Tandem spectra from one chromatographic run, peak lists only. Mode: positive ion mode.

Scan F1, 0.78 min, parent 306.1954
[102.0568,10]; [103.0516,6]; [129.0665,24]; [132.1031,26]; [147.0767,73]; [148.0782,9]; [155.0431,6]; [157.0591,9]; [157.1322,6]; [175.0715,100]; [176.0697,6]; [201.1229,29]; [219.1337,61]; [260.1774,9]; [270.1428,10]; [288.1567,28]; [289.1575,8]; [304.1621,6]

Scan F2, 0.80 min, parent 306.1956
[102.0552,11]; [129.0660,10]; [132.1008,47]; [147.0757,100]; [155.1208,6]; [157.0604,19]; [174.9739,7]; [175.0710,100]; [176.0736,14]; [191.0609,6]; [219.1330,87]; [220.1400,9]; [220.1785,7]; [229.1131,13]; [237.1268,6]; [261.1499,6]; [270.1398,12]; [288.1572,27]

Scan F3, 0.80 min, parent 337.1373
[110.0681,29]; [112.0882,29]; [129.1039,44]; [137.0651,27]; [155.0826,27]; [185.0407,29]; [197.0658,27]; [218.0829,29]; [223.1744,29]; [229.1547,30]; [233.1268,35]; [240.1246,36]; [249.1611,31]; [250.0790,27]; [254.0439,29]; [270.0452,27]; [272.0715,27]; [272.1724,100]

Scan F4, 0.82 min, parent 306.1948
[102.0544,14]; [129.0669,20]; [132.1019,30]; [147.0759,50]; [148.0800,7]; [157.0618,11]; [174.1288,8]; [175.0713,100]; [176.0758,19]; [183.1115,9]; [201.1219,15]; [219.1319,94]; [220.1371,10]; [229.1150,13]; [242.1490,7]; [270.1407,12]; [288.1555,22]; [290.1647,8]

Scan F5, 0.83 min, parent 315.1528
[105.0335,22]; [106.0471,5]; [131.0503,6]; [132.1017,5]; [137.0227,5]; [138.0869,5]; [139.0817,4]; [149.0595,100]; [150.0616,12]; [151.0361,4]; [164.0763,4]; [171.0628,4]; [183.1077,7]; [210.1059,5]; [252.0701,4]; [253.0750,4]; [281.1786,5]; [299.1442,4]

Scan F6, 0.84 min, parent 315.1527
[104.8762,4]; [105.0347,36]; [106.0358,5]; [109.0774,5]; [125.0434,5]; [149.0602,100]; [150.0636,14]; [151.0679,4]; [167.0671,7]; [185.1056,5]; [190.0700,4]; [202.9115,4]; [213.1604,4]; [219.1059,5]; [246.1266,5]; [251.0137,5]; [274.1482,4]; [313.1195,5]

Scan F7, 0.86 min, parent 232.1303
[94.0639,13]; [95.0602,14]; [99.0978,5]; [105.0343,5]; [107.0585,6]; [113.0587,5]; [130.9661,5]; [141.1340,5]; [143.0657,5]; [145.1040,5]; [146.0804,6]; [152.0446,6]; [152.1231,6]; [178.9653,7]; [188.1185,100]; [189.1233,13]; [214.0974,10]; [218.0682,6]

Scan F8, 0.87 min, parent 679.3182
[145.0656,6]; [163.0719,6]; [197.0407,7]; [215.7519,6]; [252.9170,6]; [321.0275,5]; [332.0975,6]; [337.1048,86]; [338.1046,17]; [339.1140,10]; [364.0014,5]; [365.1358,100]; [366.1408,28]; [367.1443,10]; [425.1301,5]; [443.1883,6]; [519.7937,5]; [523.1810,6]

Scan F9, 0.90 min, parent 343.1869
[105.0342,46]; [106.0358,13]; [110.0702,7]; [122.9753,6]; [163.0757,100]; [164.0778,17]; [173.1298,7]; [211.0875,7]; [227.0885,6]; [228.0394,6]; [264.0731,6]; [274.1844,6]; [286.3030,7]; [303.1433,9]; [313.2096,7]; [323.6548,8]; [340.1865,7]; [341.1333,8]

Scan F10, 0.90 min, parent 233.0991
[94.0665,6]; [108.0784,8]; [109.0982,7]; [115.0569,7]; [116.9994,7]; [121.0689,10]; [123.0790,7]; [124.8567,8]; [135.9504,7]; [170.9704,8]; [180.0762,7]; [187.0476,7]; [188.1176,100]; [189.1207,17]; [197.0826,6]; [199.1087,8]; [212.0819,7]; [231.0829,13]

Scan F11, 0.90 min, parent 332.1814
[105.0335,16]; [111.0780,3]; [149.0601,100]; [150.0620,13]

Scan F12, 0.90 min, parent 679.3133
[150.0579,6]; [180.0815,7]; [212.9921,6]; [233.0448,7]; [237.1483,7]; [295.0283,7]; [337.1042,50]; [338.1041,10]; [340.1132,10]; [365.1346,100]; [365.1973,8]; [366.1412,28]; [395.1755,7]; [447.9351,6]; [476.6648,9]; [499.9144,8]; [547.6044,6]; [665.1613,6]

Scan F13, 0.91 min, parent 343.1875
[105.0342,27]; [106.0352,4]; [113.1115,5]; [130.0530,5]; [149.0609,4]; [163.0750,100]; [164.0798,17]; [165.0795,6]; [166.0330,5]; [166.0587,5]; [198.0887,4]; [210.0771,5]; [211.1044,5]; [213.1575,4]; [215.0340,4]; [236.0870,4]; [307.2700,5]; [325.3455,5]

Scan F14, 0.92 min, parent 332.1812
[82.9640,4]; [105.0344,31]; [123.9585,3]; [138.1290,3]; [148.8328,3]; [149.0598,100]; [150.0624,14]; [154.9490,5]; [156.0349,3]; [163.0084,4]; [168.0710,3]; [175.0739,4]; [198.0943,3]; [254.0978,4]; [287.0908,4]; [295.0284,3]; [298.1410,4]; [300.1527,4]

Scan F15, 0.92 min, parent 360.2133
[97.9807,5]; [104.1404,5]; [105.0331,35]; [106.0350,8]; [108.0891,5]; [163.0740,100]; [164.0773,21]; [165.0890,6]; [170.9938,5]; [176.0988,5]; [177.0658,5]; [227.1755,7]; [246.1485,5]; [250.0853,6]; [263.0917,6]; [296.1051,5]; [319.1670,5]; [358.2091,7]

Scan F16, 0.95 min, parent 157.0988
[95.0487,52]; [97.0676,62]; [97.9680,40]; [106.9922,100]; [109.0650,62]; [110.0744,50]; [133.0495,65]; [137.0378,47]; [139.1286,72]; [139.9436,62]; [142.0852,55]; [150.9922,75]; [155.1063,47]

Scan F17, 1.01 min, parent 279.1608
[91.0551,11]; [93.0722,8]; [95.0642,8]; [96.9990,8]; [112.9889,9]; [116.0706,100]; [117.0739,16]; [119.0468,32]; [131.1118,8]; [135.0477,8]; [136.0748,72]; [137.0789,19]; [149.0221,18]; [158.0257,8]; [219.0534,11]; [238.0278,8]; [262.1113,10]; [277.1345,12]

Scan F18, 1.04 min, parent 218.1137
[104.0498,22]; [105.0365,39]; [106.0646,25]; [111.0529,21]; [122.0752,19]; [132.0640,24]; [145.0778,53]; [159.0758,34]; [167.0646,20]; [172.0879,65]; [173.0491,21]; [174.1029,100]; [183.0931,30]; [183.1173,18]; [185.0840,18]; [189.0162,21]; [191.0863,21]; [205.0441,19]

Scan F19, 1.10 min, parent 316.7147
[105.0331,14]; [129.1023,7]; [149.0599,100]; [150.0633,16]; [171.0847,4]; [197.1327,4]; [203.1324,4]; [204.1331,7]; [217.0856,4]; [221.0763,4]; [224.0723,4]; [243.1344,8]; [244.0783,4]; [245.0578,4]; [254.0501,4]; [298.1751,4]; [308.1662,5]; [314.1673,10]

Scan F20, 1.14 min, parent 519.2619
[117.0704,4]; [118.0635,11]; [132.0789,5]; [144.0796,10]; [146.0601,43]; [170.0568,10]; [188.0710,66]; [189.0737,10]; [190.0728,7]; [205.0975,100]; [206.0418,4]; [206.0966,19]; [207.1108,5]; [209.0869,5]; [229.9229,4]; [245.1295,5]; [365.1346,5]; [415.2505,5]

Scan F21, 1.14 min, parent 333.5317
[100.0720,7]; [105.0339,30]; [145.9651,6]; [149.0605,100]; [150.0648,16]; [204.1369,6]; [205.0965,6]; [222.1242,6]; [256.1271,7]; [275.1335,7]; [284.8246,7]; [287.1515,6]; [287.2155,7]; [298.1377,13]; [304.1516,8]; [313.6713,8]; [315.1219,20]; [321.8331,8]

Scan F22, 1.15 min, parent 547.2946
[118.0650,9]; [120.0755,5]; [132.0815,9]; [143.0728,7]; [144.0798,23]; [146.0597,41]; [159.0927,8]; [163.0845,5]; [170.0602,5]; [188.0697,69]; [189.0723,20]; [205.0973,100]; [206.1003,14]; [207.1010,7]; [256.9743,5]; [337.1019,25]; [338.1094,15]; [506.1086,6]

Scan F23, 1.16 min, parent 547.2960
[118.0644,6]; [132.0832,6]; [142.0639,7]; [143.1371,5]; [144.0449,4]; [144.0787,11]; [146.0598,35]; [147.0634,10]; [159.0968,6]; [170.0593,7]; [188.0700,78]; [189.0734,12]; [205.0976,100]; [206.1001,17]; [261.1346,5]; [337.1025,16]; [339.1313,5]; [364.9506,4]

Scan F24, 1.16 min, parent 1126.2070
[132.0789,7]; [144.0788,4]; [146.0598,13]; [147.0637,9]; [159.0912,5]; [170.0567,3]; [188.0706,90]; [189.0754,13]; [205.0974,100]; [206.1004,20]; [207.1011,4]; [440.4301,5]; [789.9847,5]; [922.0092,39]; [923.0047,7]

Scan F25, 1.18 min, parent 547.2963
[105.0339,4]; [118.0648,6]; [129.0256,4]; [130.0676,5]; [144.0520,4]; [144.0812,10]; [145.0865,4]; [146.0608,25]; [159.0891,6]; [163.0770,6]; [188.0708,83]; [189.0741,6]; [205.0969,100]; [206.1000,15]; [233.0774,5]; [337.1050,16]; [340.8471,4]; [365.1344,4]

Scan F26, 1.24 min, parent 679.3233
[105.0321,7]; [185.1110,6]; [193.0172,6]; [219.0529,6]; [245.1064,7]; [249.9752,7]; [277.1224,7]; [313.1672,8]; [335.2281,8]; [337.1054,46]; [338.1066,14]; [340.1167,8]; [365.1360,100]; [366.1375,32]; [367.1469,6]; [435.0219,7]; [489.0861,7]; [614.0410,7]

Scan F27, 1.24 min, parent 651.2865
[229.0463,6]; [302.9563,7]; [319.9453,6]; [337.1053,100]; [338.1080,24]; [339.1041,12]; [340.1424,6]; [340.9974,6]; [341.1259,6]; [365.1308,5]; [416.8686,6]; [447.1273,6]; [455.1217,6]; [475.0468,8]; [495.1333,7]; [548.5771,6]; [583.0231,7]; [586.5235,7]

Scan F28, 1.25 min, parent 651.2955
[105.0309,5]; [149.0560,5]; [192.0736,4]; [205.0942,8]; [212.0355,5]; [214.0263,5]; [221.0231,5]; [263.0175,5]; [305.0954,5]; [337.1051,100]; [337.9786,6]; [338.1046,22]; [339.1092,17]; [343.0529,5]; [393.9747,5]; [465.0974,5]; [497.0376,5]; [605.0820,5]

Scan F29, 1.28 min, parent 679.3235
[112.8410,3]; [114.0630,4]; [205.0896,3]; [309.8334,4]; [337.1057,56]; [338.1077,11]; [339.1168,3]; [340.1534,4]; [363.2126,3]; [365.1366,100]; [365.1896,4]; [366.1396,20]; [367.1411,7]; [368.1517,4]; [369.1134,9]; [426.0692,3]; [654.0493,4]; [677.3338,3]

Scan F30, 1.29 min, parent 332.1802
[105.0324,35]; [106.0359,7]; [117.0553,4]; [140.0448,5]; [149.0591,100]; [150.0630,17]; [155.0851,5]; [189.0626,6]; [198.8842,4]; [199.0609,4]; [208.1391,6]; [231.1749,5]; [244.0783,4]; [257.1240,5]; [268.1241,5]; [311.2175,5]; [313.2588,5]; [317.1138,8]

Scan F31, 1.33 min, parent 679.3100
[105.0351,8]; [143.0443,6]; [278.9892,6]; [328.0048,6]; [337.1058,43]; [338.1010,14]; [365.1351,100]; [366.1393,39]; [367.1507,10]; [371.4210,6]; [405.1869,7]; [467.1280,6]; [523.6404,7]; [555.1212,6]; [606.6044,7]; [635.3302,6]; [640.7695,6]; [676.3048,6]

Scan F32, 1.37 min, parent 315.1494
[94.0993,5]; [105.0332,27]; [109.0629,5]; [115.0526,5]; [139.0419,4]; [149.0594,100]; [150.0661,15]; [151.0655,5]; [164.9843,4]; [183.0975,9]; [207.1879,5]; [211.1014,5]; [227.1964,5]; [228.0364,5]; [231.0941,5]; [275.1533,4]; [295.1752,5]; [315.1479,4]

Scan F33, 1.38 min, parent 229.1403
[116.0700,6]; [118.0856,36]; [119.0949,11]; [135.0107,6]; [137.0515,7]; [143.9303,7]; [145.9276,6]; [149.0602,11]; [151.1144,6]; [155.1171,12]; [163.1378,6]; [182.0775,6]; [183.1132,100]; [184.0925,11]; [184.1158,13]; [194.0711,7]; [204.9729,6]; [226.0918,6]

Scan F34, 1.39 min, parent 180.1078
[102.0107,13]; [118.0470,14]; [125.0745,13]; [125.0953,27]; [138.0846,15]; [139.9630,13]; [141.9555,27]; [143.1061,71]; [144.1061,27]; [155.0727,15]; [159.9712,24]; [162.0787,15]; [163.0743,14]; [165.0879,15]; [171.0845,100]; [172.0849,16]; [178.0806,15]; [178.1257,14]

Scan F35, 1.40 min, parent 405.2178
[108.0127,7]; [108.9967,11]; [121.0230,6]; [137.0293,9]; [180.0922,6]; [181.0539,14]; [199.0618,11]; [217.0746,11]; [227.0587,9]; [229.1181,12]; [244.0629,6]; [245.0695,100]; [246.0768,10]; [263.0790,9]; [341.1618,11]; [342.1698,8]; [359.1729,19]; [360.1803,11]

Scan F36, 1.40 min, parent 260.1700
[118.0470,12]; [125.0956,14]; [127.9933,9]; [132.0975,15]; [143.1065,22]; [171.0881,28]; [180.0900,100]; [181.0927,16]; [193.0781,11]; [194.0130,10]; [198.1179,14]; [199.0625,21]; [217.0738,22]; [239.1643,9]; [240.1770,11]; [243.0301,12]; [244.1225,10]; [245.0703,16]

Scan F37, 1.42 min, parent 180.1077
[91.0576,10]; [97.9708,9]; [107.0848,10]; [121.0033,11]; [125.0966,14]; [134.0652,9]; [137.0283,9]; [138.0239,14]; [141.9576,8]; [143.1060,23]; [147.0144,10]; [151.0680,9]; [159.0823,10]; [161.0041,9]; [163.0719,11]; [163.1345,10]; [165.0904,11]; [171.0842,100]

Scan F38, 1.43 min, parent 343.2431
[105.0327,14]; [163.0762,41]; [164.0816,6]; [183.0996,100]; [184.1022,12]; [185.0995,3]

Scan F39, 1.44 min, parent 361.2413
[105.0322,26]; [141.0183,5]; [163.0753,100]; [164.0772,24]; [189.0873,6]; [189.1119,6]; [202.1175,5]; [229.0073,5]; [230.1148,13]; [234.1541,5]; [244.1437,6]; [245.0683,6]; [260.1513,6]; [273.0959,6]; [290.1378,6]; [344.1787,8]; [345.1703,6]; [358.1830,6]

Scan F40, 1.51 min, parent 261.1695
[104.0613,7]; [117.0575,9]; [130.0504,20]; [132.1016,100]; [133.1029,24]; [143.1100,8]; [144.0800,18]; [170.0591,8]; [197.0882,8]; [198.1117,23]; [227.1606,12]; [228.1265,8]; [241.1155,8]; [242.9243,8]; [244.1193,56]; [245.0923,17]; [245.1210,11]; [259.1175,8]

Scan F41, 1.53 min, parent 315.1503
[105.0340,40]; [106.0339,7]; [107.0416,6]; [149.0588,100]; [150.0658,21]; [156.0747,6]; [162.0806,7]; [176.1147,7]; [197.0408,8]; [225.1035,8]; [227.1126,6]; [245.1295,8]; [245.9708,7]; [261.1443,6]; [279.1586,8]; [279.1885,6]; [281.1454,10]; [289.0381,6]

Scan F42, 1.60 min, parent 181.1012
[93.0722,51]; [97.9698,51]; [99.9349,54]; [112.0315,64]; [113.9654,100]; [118.0427,51]; [123.0813,49]; [127.0481,59]; [134.9439,54]; [138.0590,51]; [141.9289,72]; [141.9566,90]; [153.0664,67]; [155.0307,51]; [159.9714,49]; [165.0929,56]; [179.0683,33]; [179.1250,51]

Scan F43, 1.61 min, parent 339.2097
[95.9289,6]; [129.1034,5]; [139.0162,4]; [142.9992,5]; [147.1277,6]; [159.9714,4]; [163.0719,4]; [168.1020,5]; [181.0834,60]; [182.0900,9]; [183.1008,10]; [191.0748,5]; [195.7674,4]; [263.1080,4]; [324.1883,5]; [326.0310,4]; [331.2142,5]; [337.1038,100]

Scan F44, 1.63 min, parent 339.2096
[109.0110,4]; [119.0472,5]; [163.0795,4]; [181.0842,24]; [182.0893,4]; [183.0983,6]; [185.1355,5]; [200.1060,5]; [209.1358,4]; [215.1390,8]; [216.0382,6]; [218.1094,4]; [243.0482,7]; [294.0218,4]; [321.1594,4]; [331.8439,4]; [333.7301,6]; [337.1063,100]

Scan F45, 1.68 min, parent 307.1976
[110.0727,37]; [111.0753,15]; [126.0549,19]; [129.1000,28]; [147.1140,13]; [246.1819,19]; [252.1397,17]; [253.0945,14]; [277.1457,12]; [280.1238,18]; [281.0787,14]; [291.1581,13]; [302.8596,12]; [302.9205,12]; [303.1677,12]; [304.1737,100]; [304.8441,20]; [305.1893,15]

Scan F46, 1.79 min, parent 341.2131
[89.9661,10]; [97.9984,9]; [105.0350,50]; [109.0857,9]; [110.0715,9]; [121.0405,12]; [143.8230,10]; [156.0776,41]; [157.0833,14]; [158.1208,11]; [163.0760,100]; [173.0226,13]; [175.0239,10]; [213.1865,13]; [247.0946,10]; [273.1615,18]; [297.0379,10]; [313.1075,10]

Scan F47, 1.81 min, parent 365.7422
[110.0264,75]; [150.0579,81]; [181.0460,64]; [183.1061,75]; [197.0826,61]; [200.1003,69]; [209.0121,64]; [215.1436,72]; [237.0888,100]; [238.0984,61]; [254.0154,75]; [260.0881,64]; [276.9901,67]; [279.1552,61]; [298.1581,61]; [319.1588,67]; [323.1597,81]; [346.2423,61]

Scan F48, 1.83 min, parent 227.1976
[100.1125,88]; [101.1134,7]; [105.0329,8]; [116.0748,4]; [117.1444,5]; [123.0768,4]; [131.0025,4]; [133.0381,4]; [139.0864,5]; [149.0594,12]; [151.0826,4]; [191.1364,4]; [198.1027,4]; [209.1640,100]; [210.1664,21]; [211.0651,6]; [211.0975,4]; [225.1086,15]

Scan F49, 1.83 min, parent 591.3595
[110.0691,6]; [157.0000,7]; [249.1561,100]; [250.1606,16]; [283.3031,5]; [319.1172,5]; [337.1165,5]; [365.1353,27]; [366.1435,6]; [391.2210,5]; [425.2037,6]; [456.4122,5]; [503.1605,6]; [514.2236,6]; [536.9826,7]; [551.2069,7]; [586.0181,5]; [589.2716,5]

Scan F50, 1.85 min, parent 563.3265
[110.0723,5]; [115.0440,4]; [117.0682,4]; [197.0155,4]; [205.1124,4]; [236.8666,4]; [249.1573,100]; [250.1603,15]; [337.0996,15]; [357.1411,4]; [383.0719,4]; [427.9675,4]; [444.2310,4]; [503.1248,4]; [505.4734,4]; [519.5125,4]; [522.5760,4]; [560.9076,4]

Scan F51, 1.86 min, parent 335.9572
[110.0711,57]; [129.1013,56]; [134.0433,40]; [149.0624,27]; [150.0631,59]; [171.0775,38]; [186.1257,35]; [199.0734,30]; [249.1209,26]; [252.1351,53]; [253.0933,60]; [280.1318,49]; [281.1320,28]; [298.1377,31]; [317.8245,23]; [327.1755,43]; [331.6707,100]; [331.9254,89]

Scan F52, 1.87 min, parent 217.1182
[102.0439,6]; [103.0536,7]; [117.0633,8]; [118.0707,6]; [126.0503,6]; [129.0578,6]; [130.0475,6]; [130.0643,6]; [132.0800,6]; [142.0620,10]; [143.0710,15]; [144.0816,100]; [145.0834,18]; [155.0655,6]; [169.0751,6]; [171.0939,10]; [188.0687,9]; [215.0252,6]

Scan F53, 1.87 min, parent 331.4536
[97.0284,6]; [105.0315,22]; [109.0836,6]; [127.0121,7]; [149.0597,100]; [150.0646,9]; [168.1122,6]; [183.0661,7]; [202.0287,6]; [213.0791,7]; [239.1580,6]; [240.1338,7]; [252.1049,8]; [278.2257,6]; [279.1651,6]; [315.1210,12]; [316.1299,6]; [317.1666,7]

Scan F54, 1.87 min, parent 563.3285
[110.0693,20]; [120.0864,10]; [125.0745,12]; [214.0816,10]; [229.0282,11]; [240.1430,10]; [249.1565,100]; [250.1597,18]; [299.1476,10]; [337.1061,13]; [365.1355,14]; [366.1304,10]; [447.8992,11]; [450.8391,11]; [452.1277,10]; [480.5535,10]; [549.0895,12]; [559.9050,10]

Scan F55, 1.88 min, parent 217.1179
[101.0330,3]; [102.0086,3]; [115.0537,7]; [123.0789,4]; [125.0922,5]; [128.0494,7]; [128.0719,4]; [130.0657,5]; [143.0714,10]; [144.0817,100]; [145.0817,13]; [157.0274,4]; [172.0796,4]; [175.0107,4]; [177.0842,4]; [195.0501,4]; [200.0677,6]; [200.1593,4]

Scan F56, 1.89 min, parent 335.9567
[102.0568,50]; [105.0326,100]; [121.0360,57]; [150.0642,74]; [151.0679,50]; [196.1067,50]; [211.0435,57]; [222.0589,57]; [253.8568,52]; [256.2639,54]; [271.0884,59]; [276.1765,67]; [298.1442,57]; [307.1583,59]; [314.1462,76]; [321.2162,50]; [329.6849,61]; [333.8260,76]

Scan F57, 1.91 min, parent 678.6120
[242.1160,4]; [244.1033,3]; [253.0908,6]; [337.1019,38]; [338.1079,10]; [339.1113,4]; [365.1353,100]; [366.1394,17]; [367.1328,4]; [469.0594,3]; [476.7646,3]; [526.2278,4]; [556.6588,3]; [654.2885,3]; [665.3048,3]; [672.7002,4]; [672.9581,5]; [675.5396,3]

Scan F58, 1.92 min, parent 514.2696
[110.0682,50]; [130.0471,30]; [148.0596,37]; [183.1139,35]; [217.0793,34]; [235.0905,100]; [236.0939,50]; [239.1119,52]; [241.1270,31]; [326.1504,36]; [377.1642,32]; [381.1559,28]; [412.1191,28]; [440.6956,33]; [496.7008,39]; [505.2149,85]; [505.7038,39]; [512.2410,44]

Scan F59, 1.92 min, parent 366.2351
[110.0724,45]; [120.0828,69]; [129.1016,100]; [143.1170,44]; [177.1029,45]; [199.1901,64]; [221.1030,53]; [243.1405,62]; [247.1248,45]; [251.0963,44]; [277.1176,56]; [279.1453,56]; [284.1707,49]; [322.1732,56]; [328.6876,93]; [329.2051,47]; [357.1917,49]; [363.8839,53]

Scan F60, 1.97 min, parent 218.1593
[105.0310,12]; [119.0841,10]; [123.0790,13]; [126.0683,8]; [129.0730,8]; [137.1028,8]; [139.0536,10]; [147.9827,8]; [148.0867,8]; [153.0269,8]; [155.1063,9]; [161.1050,9]; [165.0938,24]; [167.1043,13]; [178.9999,13]; [183.1008,100]; [184.1048,24]; [209.0812,8]

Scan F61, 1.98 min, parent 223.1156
[105.0331,76]; [121.0646,64]; [137.0562,69]; [144.0640,60]; [161.1277,57]; [163.0744,69]; [167.1135,60]; [169.0571,67]; [175.0739,86]; [183.1120,55]; [192.0627,62]; [203.0532,60]; [203.1212,55]; [205.0527,69]; [206.0647,55]; [207.1014,83]; [221.0824,100]; [221.1711,74]

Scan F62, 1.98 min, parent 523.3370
[116.0679,32]; [129.1015,100]; [155.0797,30]; [183.0958,21]; [226.1606,37]; [244.1624,20]; [253.8190,20]; [291.0915,24]; [321.1523,28]; [321.9331,21]; [337.0968,30]; [365.1376,25]; [408.2267,27]; [410.2416,23]; [425.7166,22]; [447.1403,21]; [475.8666,21]; [494.2120,22]

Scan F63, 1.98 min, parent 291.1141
[111.0437,6]; [120.0538,7]; [123.0436,49]; [129.1024,10]; [137.0632,7]; [139.0393,100]; [147.0442,20]; [165.0535,28]; [169.0504,12]; [171.0667,7]; [179.0691,8]; [189.0025,11]; [204.0432,7]; [207.0643,16]; [216.1406,7]; [249.0751,17]; [272.1799,7]; [276.1635,8]

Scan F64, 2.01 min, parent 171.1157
[96.9951,24]; [109.0268,34]; [109.0635,43]; [111.0085,42]; [111.0779,25]; [112.0440,27]; [127.0771,24]; [129.0391,25]; [131.9372,25]; [137.1259,30]; [138.0460,24]; [141.0546,100]; [142.0543,38]; [149.0318,29]; [150.0189,28]; [151.0736,25]; [169.0498,67]; [169.1268,34]

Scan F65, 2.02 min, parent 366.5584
[110.0711,100]; [129.1023,59]; [142.1254,36]; [164.1246,42]; [166.0887,58]; [205.0953,58]; [220.1077,70]; [237.1269,38]; [319.0780,38]; [323.8551,39]; [324.0054,38]; [324.9473,38]; [325.6933,41]; [343.1707,39]; [360.8609,56]; [361.1919,39]; [363.6978,42]; [364.6985,38]

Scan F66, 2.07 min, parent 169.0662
[109.0282,16]; [110.0365,4]; [111.0088,15]; [111.0822,3]; [123.0438,4]; [125.0595,21]; [126.0312,24]; [141.0550,100]; [142.0584,13]; [151.0406,10]; [154.0249,3]

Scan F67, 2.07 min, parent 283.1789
[95.0875,54]; [110.9754,50]; [118.0881,48]; [143.1212,52]; [167.1520,60]; [168.0555,56]; [171.1005,58]; [194.1682,60]; [213.0850,52]; [218.0331,58]; [219.9662,58]; [220.0046,54]; [221.0912,58]; [224.0993,52]; [231.1305,52]; [265.1378,73]; [271.7700,52]; [281.1497,100]

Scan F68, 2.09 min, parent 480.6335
[102.0546,39]; [110.0716,77]; [129.1035,100]; [225.0958,43]; [225.1293,33]; [253.0918,38]; [311.0703,31]; [333.1589,39]; [337.0961,47]; [352.1597,47]; [362.1541,38]; [365.2049,38]; [474.9218,56]; [475.2483,29]; [475.7580,33]; [477.0382,34]; [478.0406,38]; [478.2258,29]

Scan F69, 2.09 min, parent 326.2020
[95.0604,23]; [115.0569,23]; [145.8138,24]; [157.0225,24]; [171.0959,46]; [181.0514,24]; [185.1246,22]; [222.1093,24]; [236.1939,30]; [251.0868,34]; [252.1081,23]; [265.1501,39]; [268.1306,23]; [280.1642,100]; [285.2829,35]; [304.1585,26]; [309.1106,25]; [309.1445,23]

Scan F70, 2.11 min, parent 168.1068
[94.0357,7]; [103.0408,7]; [110.0723,4]; [112.0461,8]; [114.0397,4]; [117.0909,29]; [121.0525,8]; [125.0656,4]; [127.0368,4]; [129.0220,4]; [131.1065,9]; [132.0610,8]; [141.0547,6]; [147.0360,7]; [149.1174,100]; [150.1195,11]; [152.0446,7]; [154.0346,5]

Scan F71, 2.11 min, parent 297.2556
[117.0914,31]; [131.1067,26]; [133.0863,13]; [149.1170,100]; [150.1225,13]; [161.0696,9]; [172.0745,9]; [178.0594,8]; [206.0932,9]; [207.1107,8]; [215.0690,9]; [216.1201,9]; [218.9706,9]; [225.1303,9]; [232.0924,9]; [246.1579,9]; [258.2476,8]; [283.1753,26]

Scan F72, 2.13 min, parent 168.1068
[95.0933,7]; [107.0868,7]; [112.0441,14]; [113.0460,7]; [116.9715,8]; [117.0682,7]; [117.0903,31]; [123.0702,7]; [123.1161,8]; [129.0233,8]; [131.1064,30]; [132.0629,8]; [132.1109,7]; [141.0731,8]; [148.0770,7]; [149.1180,100]; [150.1214,11]; [153.1056,7]

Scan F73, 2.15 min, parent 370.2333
[95.0642,46]; [110.0717,78]; [111.0528,44]; [127.0054,46]; [129.1069,44]; [136.0756,46]; [171.0983,100]; [176.1120,44]; [201.1226,46]; [204.0914,54]; [221.1148,52]; [223.0938,94]; [225.0364,46]; [301.2699,46]; [303.1190,46]; [336.1644,46]; [342.2323,48]; [353.1880,50]

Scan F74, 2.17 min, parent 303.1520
[94.0413,13]; [122.0366,20]; [137.0596,100]; [138.0633,10]; [151.0729,3]; [153.0680,5]; [169.0617,4]; [241.0847,5]; [273.1113,6]

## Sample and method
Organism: Homo sapiens
Acquired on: maXis
This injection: material: skin swab
Title: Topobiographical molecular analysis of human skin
